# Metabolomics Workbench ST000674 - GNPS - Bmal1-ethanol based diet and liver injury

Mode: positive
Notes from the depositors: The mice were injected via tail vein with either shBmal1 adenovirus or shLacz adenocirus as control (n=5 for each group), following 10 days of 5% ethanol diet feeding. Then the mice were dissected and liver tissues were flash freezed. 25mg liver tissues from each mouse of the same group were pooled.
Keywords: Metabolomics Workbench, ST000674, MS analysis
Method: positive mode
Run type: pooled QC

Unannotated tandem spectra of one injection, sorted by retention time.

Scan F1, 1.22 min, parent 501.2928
59.065 = 189
119.087 = 17
501.295 = 999

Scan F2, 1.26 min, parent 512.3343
93.074 = 19
133.086 = 68
177.106 = 52
184.074 = 180
327.188 = 77
327.206 = 89
431.390 = 68
441.371 = 152
459.368 = 162
459.384 = 123
477.396 = 219
495.395 = 29
495.408 = 58
512.333 = 999

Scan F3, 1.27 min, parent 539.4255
59.066 = 179
405.365 = 235
455.194 = 373
494.320 = 415
502.263 = 419
502.333 = 758
503.415 = 576
504.385 = 419
504.404 = 629
504.416 = 262
509.769 = 158
521.424 = 659
522.426 = 640
539.433 = 999

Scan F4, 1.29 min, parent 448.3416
147.117 = 14
159.080 = 14
215.143 = 18
223.051 = 93
241.064 = 12
243.020 = 14
271.209 = 39
279.113 = 37
297.123 = 19
319.050 = 60
335.176 = 44
375.110 = 130
431.173 = 999
448.341 = 417

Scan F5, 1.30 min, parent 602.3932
104.107 = 38
184.072 = 150
526.328 = 70
542.292 = 10
542.327 = 23
542.608 = 12
544.338 = 999
602.391 = 105

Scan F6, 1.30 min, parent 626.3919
104.110 = 25
184.074 = 85
461.195 = 57
544.325 = 14
550.324 = 64
564.236 = 11
564.303 = 29
566.290 = 14
566.314 = 24
568.335 = 999
591.450 = 21
609.473 = 26
626.391 = 152

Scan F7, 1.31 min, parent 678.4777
133.086 = 24
177.110 = 17
247.206 = 15
291.232 = 43
335.258 = 15
535.310 = 19
558.296 = 21
617.170 = 56
617.425 = 16
618.180 = 329
618.296 = 21
618.315 = 32
661.453 = 177
678.472 = 999

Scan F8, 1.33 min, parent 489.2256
59.064 = 154
105.073 = 33
133.064 = 30
134.057 = 15
134.068 = 49
249.107 = 41
249.124 = 31
250.114 = 97
415.220 = 138
416.209 = 26
416.230 = 26
431.161 = 80
472.280 = 175
489.230 = 999

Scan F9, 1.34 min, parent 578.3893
104.108 = 28
184.073 = 125
451.163 = 36
502.328 = 66
520.339 = 999
561.273 = 24
578.392 = 151

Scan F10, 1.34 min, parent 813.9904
104.108 = 54
483.249 = 233
484.257 = 17
507.229 = 35
507.254 = 140
520.334 = 81
542.320 = 999
543.320 = 191
544.339 = 129
545.325 = 37
566.321 = 492
567.321 = 37
568.328 = 19
813.990 = 185

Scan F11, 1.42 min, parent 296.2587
88.079 = 16
149.023 = 297
166.009 = 35
184.019 = 40
195.078 = 12
195.115 = 20
205.086 = 54
212.141 = 17
240.080 = 24
254.149 = 23
261.224 = 12
279.160 = 100
279.229 = 61
296.258 = 999

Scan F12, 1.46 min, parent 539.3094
104.109 = 70
223.170 = 27
319.194 = 39
345.278 = 29
391.363 = 52
405.371 = 39
455.185 = 90
502.331 = 125
503.409 = 200
504.412 = 94
509.772 = 45
521.418 = 445
522.419 = 81
539.314 = 999

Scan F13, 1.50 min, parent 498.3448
86.099 = 17
125.000 = 16
127.005 = 8
166.064 = 7
184.073 = 447
185.077 = 197
186.077 = 157
356.965 = 6
372.972 = 32
417.371 = 13
463.394 = 11
480.333 = 34
481.382 = 6
498.346 = 999

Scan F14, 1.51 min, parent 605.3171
59.063 = 76
184.076 = 26
317.178 = 15
507.317 = 18
520.311 = 11
529.353 = 12
546.341 = 9
546.379 = 9
547.359 = 170
605.321 = 999

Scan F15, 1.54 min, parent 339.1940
98.979 = 83
105.067 = 20
133.066 = 572
158.997 = 113
180.978 = 19
189.127 = 999
219.011 = 44
219.023 = 31
219.053 = 39
256.963 = 28
279.047 = 23
279.189 = 12
339.194 = 145

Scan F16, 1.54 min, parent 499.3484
86.101 = 15
104.106 = 25
127.005 = 13
184.072 = 248
185.076 = 121
186.078 = 191
187.015 = 16
187.081 = 40
250.985 = 85
373.962 = 36
457.148 = 140
481.319 = 16
481.341 = 51
499.348 = 999

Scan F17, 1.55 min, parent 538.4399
279.234 = 43
281.052 = 43
371.288 = 62
387.328 = 42
391.355 = 141
407.311 = 42
407.330 = 48
467.386 = 219
480.345 = 47
485.397 = 324
503.411 = 999
521.420 = 480
534.300 = 70
538.445 = 79

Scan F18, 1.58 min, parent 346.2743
98.985 = 248
174.992 = 151
176.987 = 91
251.004 = 79
252.995 = 115
295.202 = 35
302.021 = 79
311.224 = 36
311.263 = 53
311.284 = 36
329.003 = 390
329.017 = 99
329.070 = 37
346.278 = 999

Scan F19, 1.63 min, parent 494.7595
88.119 = 155
117.012 = 71
184.076 = 822
229.006 = 350
431.195 = 480
435.177 = 999
435.210 = 138
477.216 = 685

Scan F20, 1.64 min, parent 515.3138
104.108 = 90
162.946 = 24
184.076 = 17
240.098 = 18
295.193 = 20
313.273 = 19
419.188 = 17
419.258 = 27
431.190 = 41
475.210 = 16
478.254 = 30
478.331 = 165
485.777 = 46
515.313 = 999

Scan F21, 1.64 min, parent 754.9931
104.107 = 27
184.073 = 85
313.276 = 12
459.247 = 204
460.255 = 20
478.331 = 69
496.339 = 758
497.342 = 55
510.345 = 14
518.322 = 999
519.324 = 57
599.446 = 28
754.995 = 278

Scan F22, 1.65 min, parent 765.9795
104.109 = 36
313.278 = 20
459.247 = 301
460.260 = 18
515.317 = 13
518.321 = 999
519.331 = 89
765.989 = 166

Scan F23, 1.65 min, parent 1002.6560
104.107 = 8
184.071 = 8
459.248 = 13
478.331 = 12
496.340 = 112
497.340 = 10
510.359 = 10
518.321 = 69
754.988 = 13
910.544 = 7
991.675 = 344
992.682 = 73
999.457 = 8
1002.659 = 999

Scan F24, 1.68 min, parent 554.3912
104.107 = 28
184.073 = 147
478.328 = 78
496.338 = 999
554.392 = 109

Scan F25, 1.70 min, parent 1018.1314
104.107 = 12
184.073 = 53
478.324 = 18
496.338 = 168
497.344 = 38
510.356 = 7
518.323 = 10
522.355 = 105
523.358 = 43
625.445 = 7
770.467 = 9
941.503 = 10
1014.855 = 8
1018.134 = 999

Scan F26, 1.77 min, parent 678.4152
104.108 = 22
184.074 = 40
497.346 = 31
518.309 = 46
518.335 = 19
526.301 = 121
534.296 = 27
559.151 = 55
616.185 = 27
616.277 = 33
617.181 = 139
618.182 = 999
618.281 = 76
619.293 = 17

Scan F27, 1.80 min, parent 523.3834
86.098 = 40
104.108 = 195
105.111 = 55
125.000 = 66
166.063 = 21
184.074 = 999
185.077 = 297
258.110 = 22
340.294 = 53
446.277 = 27
505.349 = 518
521.683 = 25

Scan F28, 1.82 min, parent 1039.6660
104.108 = 6
459.250 = 22
485.263 = 22
518.322 = 105
519.322 = 8
522.356 = 27
523.358 = 19
544.336 = 126
545.342 = 11
1039.669 = 999

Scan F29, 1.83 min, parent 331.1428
91.056 = 56
92.063 = 81
98.984 = 54
149.018 = 45
150.026 = 40
203.086 = 49
205.098 = 126
219.115 = 62
220.124 = 870
222.135 = 35
223.145 = 75
235.148 = 999
313.138 = 78
314.144 = 115

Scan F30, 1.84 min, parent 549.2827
59.063 = 116
119.085 = 40
120.089 = 7
184.073 = 47
185.074 = 29
229.002 = 14
263.135 = 19
307.121 = 8
435.178 = 28
437.182 = 32
437.199 = 13
491.226 = 10
532.272 = 144
549.287 = 999

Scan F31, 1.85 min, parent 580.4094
104.108 = 25
184.073 = 136
504.344 = 65
522.356 = 999
580.408 = 168

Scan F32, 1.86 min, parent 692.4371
104.107 = 96
184.078 = 98
457.203 = 45
485.252 = 38
501.238 = 53
518.327 = 123
552.319 = 999
552.815 = 215
560.302 = 41
603.179 = 50
632.177 = 214
632.430 = 136
674.424 = 118
692.435 = 837

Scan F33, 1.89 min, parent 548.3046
119.086 = 275
133.063 = 57
162.956 = 28
184.074 = 230
263.130 = 113
307.119 = 56
397.199 = 83
411.176 = 59
447.204 = 32
488.201 = 39
489.236 = 116
530.357 = 75
531.276 = 999
548.310 = 679

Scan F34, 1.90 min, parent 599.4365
59.063 = 39
163.113 = 24
184.072 = 35
219.178 = 124
319.195 = 999
364.183 = 19
470.229 = 176
512.356 = 50
526.289 = 93
544.347 = 69
582.348 = 24
582.496 = 18
597.548 = 24
599.442 = 597

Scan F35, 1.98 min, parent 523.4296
86.097 = 44
104.108 = 213
105.111 = 55
124.999 = 56
184.074 = 999
185.076 = 251
340.294 = 57
446.276 = 26
505.348 = 553

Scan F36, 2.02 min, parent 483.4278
89.061 = 217
104.108 = 287
105.111 = 117
125.000 = 67
133.085 = 278
134.090 = 110
177.111 = 162
178.116 = 87
184.074 = 156
185.075 = 60
239.155 = 55
283.176 = 999
284.178 = 901
466.381 = 565

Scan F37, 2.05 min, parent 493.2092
147.117 = 29
159.082 = 42
193.044 = 25
213.165 = 46
215.144 = 104
223.053 = 198
243.178 = 51
271.206 = 174
279.113 = 293
321.029 = 292
335.177 = 395
377.091 = 542
433.155 = 999
493.208 = 50

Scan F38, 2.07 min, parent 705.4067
59.062 = 52
174.170 = 11
175.125 = 17
175.148 = 23
184.073 = 138
217.101 = 19
217.115 = 13
473.275 = 89
532.322 = 20
532.337 = 104
533.338 = 94
585.260 = 10
645.273 = 49
705.416 = 999

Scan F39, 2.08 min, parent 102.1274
58.068 = 86
60.049 = 841
60.085 = 178
72.085 = 10
74.099 = 61
102.131 = 999

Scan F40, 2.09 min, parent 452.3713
85.032 = 44
239.138 = 39
315.264 = 24
381.312 = 39
389.343 = 102
392.173 = 53
399.326 = 114
417.337 = 167
434.177 = 49
435.164 = 546
435.195 = 28
435.334 = 73
435.367 = 87
452.377 = 999

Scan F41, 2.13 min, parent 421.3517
239.149 = 540
301.206 = 318
310.038 = 161
313.000 = 162
314.002 = 433
321.130 = 438
326.038 = 898
326.063 = 248
344.055 = 510
356.088 = 288
361.221 = 999
377.244 = 178
386.131 = 180
404.291 = 246

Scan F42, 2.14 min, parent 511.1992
86.098 = 14
104.108 = 73
105.111 = 22
124.998 = 19
184.072 = 371
185.075 = 88
328.293 = 21
434.278 = 13
455.134 = 643
493.345 = 179
511.197 = 999

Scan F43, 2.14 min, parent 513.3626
184.075 = 60
185.078 = 32
186.078 = 41
289.150 = 48
295.193 = 22
327.193 = 42
328.207 = 38
393.133 = 74
453.183 = 143
456.128 = 65
457.140 = 343
495.349 = 87
511.737 = 21
513.364 = 999

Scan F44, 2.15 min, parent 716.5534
89.061 = 15
133.086 = 34
177.111 = 25
221.138 = 9
265.164 = 8
309.195 = 7
415.260 = 7
459.275 = 8
503.304 = 176
533.383 = 8
656.422 = 18
657.373 = 22
699.528 = 13
716.549 = 999

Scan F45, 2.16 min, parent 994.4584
335.173 = 31
377.087 = 219
433.150 = 604
464.382 = 26
489.214 = 999
506.239 = 477
506.367 = 49
532.344 = 81
553.273 = 34
865.266 = 60
865.302 = 172
921.355 = 84
977.419 = 270
994.453 = 343

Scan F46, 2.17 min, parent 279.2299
54.989 = 28
98.977 = 999
121.030 = 37
149.024 = 661
158.997 = 580
159.033 = 737
173.052 = 35
177.046 = 31
201.047 = 348
205.086 = 56
219.016 = 87
219.053 = 297
219.090 = 169
279.229 = 296

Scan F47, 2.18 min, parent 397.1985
101.031 = 38
119.087 = 996
135.078 = 118
166.166 = 66
199.115 = 54
295.184 = 142
295.196 = 142
296.195 = 303
314.217 = 45
315.158 = 158
337.149 = 70
356.186 = 252
356.221 = 96
397.198 = 999

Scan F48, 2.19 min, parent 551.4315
119.086 = 89
120.090 = 68
121.094 = 20
133.066 = 17
237.159 = 24
264.129 = 23
295.195 = 999
313.202 = 19
379.098 = 18
400.212 = 20
414.190 = 22
491.209 = 25
534.284 = 602
551.433 = 708

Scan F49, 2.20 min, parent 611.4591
277.218 = 14
279.232 = 29
280.239 = 27
295.194 = 999
296.200 = 12
313.211 = 23
355.216 = 65
404.363 = 11
551.434 = 908
553.259 = 25
558.459 = 49
569.449 = 11
576.470 = 90
594.480 = 93

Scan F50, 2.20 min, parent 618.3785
88.114 = 196
119.087 = 13
474.258 = 20
531.258 = 18
531.291 = 14
533.331 = 30
558.449 = 40
559.153 = 15
616.477 = 13
618.378 = 999

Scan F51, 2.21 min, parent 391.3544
57.070 = 18
59.064 = 72
71.089 = 52
113.136 = 52
121.030 = 37
149.024 = 999
159.019 = 21
161.097 = 16
167.033 = 133
225.146 = 25
261.146 = 20
279.158 = 113
295.198 = 22
356.283 = 16

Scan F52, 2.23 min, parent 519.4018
104.108 = 24
239.164 = 65
243.189 = 14
295.200 = 40
303.220 = 13
314.277 = 23
355.211 = 15
459.208 = 49
459.239 = 23
460.250 = 213
463.197 = 15
501.381 = 35
502.411 = 23
519.399 = 999

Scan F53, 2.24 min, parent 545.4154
104.107 = 11
184.069 = 15
339.288 = 21
340.292 = 20
485.120 = 15
485.208 = 10
485.230 = 15
485.263 = 57
486.263 = 197
487.280 = 11
527.378 = 8
527.412 = 23
528.336 = 34
545.414 = 999

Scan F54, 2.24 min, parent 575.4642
119.087 = 56
184.073 = 58
279.221 = 61
323.281 = 77
403.350 = 55
411.168 = 153
455.155 = 68
463.364 = 39
515.343 = 80
539.442 = 195
543.402 = 116
557.459 = 524
558.296 = 128
575.464 = 999

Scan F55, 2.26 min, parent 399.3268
101.098 = 122
199.072 = 532
256.966 = 176
263.243 = 71
279.219 = 999
280.218 = 83
299.163 = 683
317.149 = 98
338.968 = 203
339.245 = 355
339.272 = 61
343.137 = 388
358.190 = 62
382.340 = 86

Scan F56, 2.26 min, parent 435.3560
82.993 = 116
135.079 = 111
147.024 = 269
165.034 = 306
183.046 = 343
184.074 = 129
228.986 = 96
228.999 = 521
280.126 = 106
303.222 = 110
377.202 = 999
379.108 = 185
417.340 = 570
418.217 = 97

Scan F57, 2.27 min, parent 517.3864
223.050 = 10
237.148 = 110
239.163 = 50
247.168 = 19
297.127 = 13
301.218 = 20
303.234 = 24
321.241 = 28
353.201 = 13
397.192 = 14
405.123 = 59
458.285 = 12
461.187 = 164
517.384 = 999

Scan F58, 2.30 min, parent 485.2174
159.080 = 22
223.051 = 237
241.059 = 60
241.194 = 101
271.207 = 128
279.104 = 87
279.125 = 58
297.126 = 60
305.237 = 75
335.175 = 63
373.107 = 67
429.156 = 510
467.406 = 56
485.220 = 999

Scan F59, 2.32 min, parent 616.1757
498.150 = 12
557.160 = 122
616.175 = 999

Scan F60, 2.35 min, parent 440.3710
180.977 = 14
198.982 = 18
321.210 = 999
322.215 = 243
377.327 = 15
380.172 = 10
380.184 = 30
380.250 = 536
382.228 = 35
387.335 = 26
405.342 = 34
423.319 = 16
423.352 = 11
423.378 = 27

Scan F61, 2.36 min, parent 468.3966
88.114 = 43
89.063 = 62
133.088 = 169
177.114 = 65
283.175 = 741
321.279 = 77
379.335 = 59
389.340 = 48
391.358 = 226
397.347 = 229
405.372 = 582
415.358 = 999
433.366 = 955
451.372 = 453

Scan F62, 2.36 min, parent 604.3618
74.101 = 22
102.131 = 10
104.104 = 26
133.069 = 12
146.981 = 56
321.185 = 27
321.211 = 942
322.213 = 999
341.307 = 71
460.251 = 11
487.282 = 316
530.373 = 47
546.354 = 876
602.380 = 25

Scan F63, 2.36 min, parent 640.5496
279.231 = 99
297.244 = 64
359.218 = 35
361.233 = 40
391.356 = 30
405.375 = 30
435.344 = 37
489.186 = 33
559.476 = 100
577.482 = 221
595.498 = 89
605.509 = 26
623.302 = 155
640.550 = 999

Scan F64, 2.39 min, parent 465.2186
119.089 = 51
209.138 = 50
220.123 = 349
223.149 = 108
235.148 = 999
236.179 = 47
237.162 = 318
281.108 = 104
295.136 = 53
299.122 = 53
321.219 = 83
331.145 = 598
361.202 = 132
465.212 = 121

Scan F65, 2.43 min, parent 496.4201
89.062 = 85
104.109 = 51
124.999 = 14
133.086 = 133
177.112 = 74
184.074 = 215
195.125 = 18
239.149 = 26
283.175 = 676
313.272 = 12
478.330 = 70
479.393 = 172
494.775 = 12
496.420 = 999

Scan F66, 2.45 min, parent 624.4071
59.063 = 284
104.110 = 74
184.074 = 126
447.219 = 230
506.294 = 386
508.320 = 88
524.368 = 794
525.374 = 616
562.314 = 999
564.311 = 103
589.459 = 106
589.499 = 63
606.401 = 86
624.409 = 877

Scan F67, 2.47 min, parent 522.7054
88.115 = 301
104.109 = 169
125.000 = 69
184.074 = 999
339.289 = 109
445.266 = 71
460.228 = 72
469.407 = 73
487.416 = 130
501.304 = 94
504.342 = 530
505.423 = 388
505.507 = 114
506.359 = 114

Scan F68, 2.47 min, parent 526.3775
86.098 = 8
104.108 = 35
105.110 = 12
125.000 = 11
184.074 = 145
185.076 = 63
186.078 = 46
343.313 = 9
449.291 = 5
508.365 = 108
526.376 = 999

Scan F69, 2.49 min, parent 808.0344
104.108 = 18
487.279 = 230
543.347 = 20
546.351 = 999
547.362 = 42
581.240 = 18
637.308 = 13
808.031 = 157

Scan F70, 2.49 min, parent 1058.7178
104.106 = 8
184.072 = 6
487.290 = 5
506.360 = 11
524.372 = 63
525.372 = 7
546.352 = 43
797.031 = 12
917.949 = 12
1047.734 = 185
1048.700 = 5
1048.747 = 23
1058.717 = 999

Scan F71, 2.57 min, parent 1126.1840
487.273 = 96
488.294 = 15
524.355 = 18
530.370 = 16
530.390 = 15
546.352 = 972
547.352 = 163
808.019 = 52
808.054 = 26
976.421 = 17
1069.715 = 999
1070.675 = 16
1070.725 = 183
1126.177 = 426

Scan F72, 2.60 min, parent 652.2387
184.071 = 56
635.294 = 999
637.294 = 104
637.317 = 78

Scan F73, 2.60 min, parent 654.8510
337.024 = 51
393.087 = 51
394.093 = 11
469.117 = 33
525.180 = 160
526.185 = 73
581.242 = 535
582.247 = 321
637.304 = 999
638.308 = 999

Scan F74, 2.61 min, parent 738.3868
100.112 = 25
101.071 = 28
101.109 = 42
102.092 = 104
102.129 = 449
337.021 = 17
393.088 = 15
525.181 = 66
581.240 = 354
637.304 = 999
659.286 = 53

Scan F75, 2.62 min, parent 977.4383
659.286 = 999
659.785 = 13
660.292 = 98
977.433 = 634

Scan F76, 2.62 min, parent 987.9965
581.233 = 153
637.301 = 833
638.308 = 999
639.308 = 400
654.345 = 119
655.337 = 234
659.301 = 123
660.287 = 109
682.352 = 324
682.377 = 320
683.367 = 919
684.362 = 496
685.390 = 114
987.999 = 611

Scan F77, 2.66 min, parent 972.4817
525.178 = 23
581.242 = 147
582.247 = 12
637.304 = 999
638.309 = 110
654.331 = 266
655.338 = 38
972.479 = 181

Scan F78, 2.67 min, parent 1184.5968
119.086 = 30
263.128 = 15
307.118 = 18
397.201 = 58
411.181 = 27
531.273 = 999
546.353 = 24
547.356 = 36
548.299 = 79
548.358 = 17
581.245 = 19
637.303 = 172
654.331 = 56
1184.595 = 494

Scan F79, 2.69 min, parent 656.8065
338.030 = 34
393.084 = 32
525.179 = 33
526.178 = 29
527.183 = 107
581.244 = 196
582.249 = 65
583.253 = 327
584.250 = 62
637.307 = 406
639.310 = 999
640.313 = 167
654.326 = 65
656.806 = 129

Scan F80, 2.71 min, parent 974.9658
546.360 = 313
635.274 = 92
637.301 = 399
637.311 = 307
637.329 = 768
643.323 = 185
644.299 = 93
644.329 = 370
654.353 = 187
659.274 = 468
659.295 = 999
912.748 = 551
943.509 = 224

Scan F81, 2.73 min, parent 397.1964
95.047 = 98
115.053 = 60
119.087 = 999
133.066 = 339
135.081 = 211
145.100 = 67
207.099 = 101
256.963 = 108
263.132 = 250
281.247 = 84
296.187 = 217
315.226 = 154
336.969 = 82
337.297 = 226

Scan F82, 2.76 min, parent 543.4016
245.156 = 46
265.175 = 21
301.202 = 45
321.241 = 189
439.198 = 41
490.441 = 43
508.326 = 58
525.406 = 44
543.404 = 999

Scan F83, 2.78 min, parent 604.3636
74.099 = 259
88.110 = 11
119.090 = 56
307.122 = 11
323.274 = 20
323.287 = 15
324.282 = 34
411.183 = 13
487.279 = 117
531.274 = 148
544.373 = 15
546.333 = 25
546.353 = 140
604.364 = 999

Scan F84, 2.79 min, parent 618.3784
88.079 = 18
88.114 = 331
119.087 = 14
219.174 = 7
263.127 = 9
337.233 = 22
338.233 = 9
340.252 = 7
382.177 = 20
397.204 = 13
400.189 = 12
531.273 = 45
559.180 = 11
618.371 = 999

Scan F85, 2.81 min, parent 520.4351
104.110 = 61
184.074 = 250
187.149 = 50
223.167 = 171
239.161 = 254
240.164 = 123
279.229 = 236
397.312 = 48
467.390 = 153
485.397 = 171
502.332 = 78
503.294 = 44
503.324 = 52
503.411 = 999

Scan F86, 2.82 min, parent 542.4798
199.174 = 169
217.182 = 491
225.008 = 191
433.386 = 131
461.429 = 477
471.413 = 440
479.449 = 453
489.426 = 461
507.331 = 203
507.351 = 115
507.439 = 365
525.327 = 227
525.451 = 701
542.480 = 999

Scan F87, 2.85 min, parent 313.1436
65.040 = 91
91.054 = 619
149.023 = 999
205.088 = 365
252.907 = 48
281.249 = 100
296.198 = 26

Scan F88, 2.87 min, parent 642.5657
179.147 = 21
245.224 = 65
256.267 = 18
263.240 = 144
281.247 = 282
299.257 = 80
317.268 = 203
362.239 = 39
522.385 = 96
539.251 = 37
579.506 = 43
597.516 = 44
625.266 = 23
642.567 = 999

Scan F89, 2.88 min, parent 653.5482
59.062 = 106
100.111 = 12
184.072 = 27
219.170 = 66
580.233 = 39
580.339 = 19
593.421 = 98
593.443 = 29
617.392 = 20
636.256 = 31
636.286 = 143
636.307 = 58
636.345 = 61
653.546 = 999

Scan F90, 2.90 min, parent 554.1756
207.032 = 119
223.063 = 220
266.997 = 172
281.051 = 214
297.079 = 62
341.007 = 22
353.948 = 17
355.069 = 699
371.102 = 999
420.191 = 31
445.112 = 20
519.131 = 42
537.145 = 78
554.180 = 256

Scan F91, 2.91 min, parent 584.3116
107.049 = 22
117.070 = 16
131.048 = 11
131.083 = 10
144.054 = 20
159.079 = 242
175.015 = 70
231.077 = 48
253.122 = 23
287.145 = 9
483.195 = 124
539.256 = 708
567.460 = 11
584.315 = 999
